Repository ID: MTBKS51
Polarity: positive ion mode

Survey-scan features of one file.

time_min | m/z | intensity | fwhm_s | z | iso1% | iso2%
1.49 | 664.100 | 1.6e2 | 6 | 1 | 30 | 13
1.49 | 428.030 | 4.1e1 | 4 | - | - | -
1.49 | 665.094 | 3.9e1 | 7 | 1 | 51 | -
1.50 | 524.051 | 3.6e1 | 5 | - | - | -
1.54 | 141.960 | 1.5e2 | 81 | - | - | -
1.64 | 277.035 | 8.6e1 | 4 | - | - | -
1.65 | 213.967 | 4.3e1 | 7 | - | - | -
1.65 | 117.019 | 3.8e1 | 6 | - | - | -
1.66 | 298.013 | 9.0e1 | 7 | - | - | -
1.66 | 228.009 | 5.2e1 | 8 | - | - | -
1.66 | 299.980 | 5.0e1 | 5 | 1 | 18 | -
1.67 | 215.944 | 4.6e1 | 3 | - | - | -
1.67 | 188.952 | 4.4e1 | 4 | - | - | -
1.67 | 274.999 | 4.4e1 | 6 | - | - | -
1.68 | 256.969 | 8.5e1 | 5 | - | - | -
1.68 | 414.976 | 4.6e1 | 5 | - | - | -
1.69 | 228.968 | 1.5e2 | 8 | 1 | 25 | -
1.77 | 308.086 | 6.5e1 | 4 | - | - | -
1.79 | 270.096 | 1.2e2 | 5 | - | - | -
1.80 | 124.040 | 6.8e1 | 4 | - | - | -
1.80 | 130.969 | 5.0e1 | 9 | - | - | -
1.80 | 286.096 | 3.7e1 | 4 | - | - | -
1.86 | 346.047 | 5.4e1 | 4 | - | - | -
1.87 | 666.047 | 4.8e1 | 4 | - | - | -
1.87 | 275.563 | 3.9e1 | 4 | - | - | -
1.87 | 101.024 | 3.6e1 | 2 | - | - | -
1.88 | 308.082 | 1.5e2 | 5 | - | - | -
1.88 | 355.068 | 9.6e1 | 3 | - | - | -
1.88 | 136.076 | 7.6e1 | 3 | - | - | -
1.88 | 312.132 | 5.6e1 | 4 | - | - | -
1.88 | 186.959 | 4.5e1 | 9 | - | - | -
1.88 | 298.564 | 4.5e1 | 4 | - | - | -
1.88 | 123.044 | 3.5e1 | 3 | - | - | -
1.89 | 320.091 | 7.4e1 | 4 | 1 | 13 | -
1.90 | 113.024 | 5.2e1 | 3 | - | - | -
1.92 | 186.956 | 4.9e1 | 6 | - | - | -
1.94 | 241.154 | 4.8e1 | 9 | - | - | -
1.95 | 286.091 | 6.2e1 | 3 | - | - | -
1.97 | 308.085 | 3.8e1 | 4 | - | - | -
1.99 | 138.092 | 6.5e1 | 3 | - | - | -
1.99 | 186.960 | 4.3e1 | 5 | - | - | -
2.00 | 187.053 | 5.5e1 | 4 | - | - | -
2.01 | 412.154 | 1.0e2 | 3 | 1 | 24 | -
2.01 | 143.037 | 4.0e1 | 4 | - | - | -
2.02 | 313.030 | 3.9e1 | 4 | - | - | -
2.03 | 148.053 | 1.5e2 | 3 | - | - | -
2.03 | 149.047 | 1.0e2 | 4 | - | - | -
2.03 | 438.132 | 3.7e1 | 3 | - | - | -
2.04 | 180.070 | 5.8e1 | 4 | - | - | -
2.05 | 392.105 | 5.3e1 | 5 | - | - | -
2.09 | 345.121 | 4.2e1 | 4 | - | - | -
2.16 | 342.135 | 8.3e1 | 3 | - | - | -
2.16 | 102.014 | 3.6e1 | 21 | - | - | -
2.21 | 158.004 | 9.0e1 | 30 | - | - | -
2.21 | 186.961 | 5.2e1 | 8 | - | - | -
2.21 | 361.137 | 3.4e1 | 3 | - | - | -
2.22 | 319.044 | 4.8e1 | 4 | - | - | -
2.22 | 282.153 | 4.7e1 | 4 | - | - | -
2.24 | 303.080 | 5.9e1 | 5 | - | - | -
2.24 | 306.096 | 4.8e1 | 3 | - | - | -
2.35 | 146.062 | 1.3e2 | 3 | - | - | -
2.35 | 186.958 | 6.0e1 | 25 | - | - | -
2.36 | 403.105 | 7.7e1 | 4 | - | - | -
2.41 | 211.080 | 1.1e2 | 2 | - | - | -
2.42 | 192.065 | 1.2e2 | 3 | - | - | -
2.43 | 128.952 | 6.5e1 | 49 | - | - | -
2.44 | 125.023 | 7.3e1 | 2 | - | - | -
2.44 | 359.006 | 6.0e1 | 2 | - | - | -
2.44 | 514.149 | 4.8e1 | 3 | - | - | -
2.44 | 138.056 | 1.0e2 | 3 | - | - | -
2.45 | 329.054 | 7.7e1 | 3 | - | - | -
2.46 | 111.044 | 5.4e1 | 4 | - | - | -
2.46 | 143.037 | 4.7e1 | 5 | - | - | -
2.51 | 127.040 | 1.1e2 | 3 | - | - | -
2.51 | 385.106 | 6.2e1 | 5 | - | - | -
2.51 | 313.055 | 5.1e1 | 3 | - | - | -
2.52 | 460.956 | 5.8e1 | 4 | - | - | -
2.52 | 109.029 | 4.6e1 | 3 | - | - | -
2.52 | 327.041 | 4.3e1 | 4 | - | - | -
2.52 | 752.023 | 3.9e1 | 3 | - | - | -
2.53 | 166.036 | 1.5e2 | 3 | - | - | -
2.53 | 431.991 | 1.5e2 | 3 | - | - | -
2.53 | 118.033 | 1.2e2 | 3 | - | - | -
2.53 | 148.026 | 1.2e2 | 3 | - | - | -
2.55 | 241.052 | 1.4e2 | 3 | - | - | -
2.55 | 485.203 | 8.7e1 | 4 | - | - | -
2.56 | 167.092 | 1.3e2 | 3 | - | - | -
2.57 | 236.132 | 5.8e1 | 2 | - | - | -
2.59 | 394.197 | 3.7e1 | 2 | - | - | -
2.60 | 344.079 | 9.5e1 | 3 | - | - | -
2.60 | 141.960 | 8.8e1 | 4 | - | - | -
2.63 | 369.994 | 1.3e2 | 3 | - | - | -
2.63 | 158.082 | 1.2e2 | 5 | - | - | -
2.63 | 358.084 | 6.8e1 | 6 | - | - | -
2.63 | 137.023 | 4.6e1 | 3 | - | - | -
2.64 | 155.034 | 7.3e1 | 2 | - | - | -
2.64 | 365.187 | 4.1e1 | 7 | - | - | -
2.66 | 162.056 | 6.9e1 | 3 | - | - | -
2.68 | 111.021 | 4.4e1 | 27 | - | - | -
2.69 | 141.960 | 9.8e1 | 42 | - | - | -
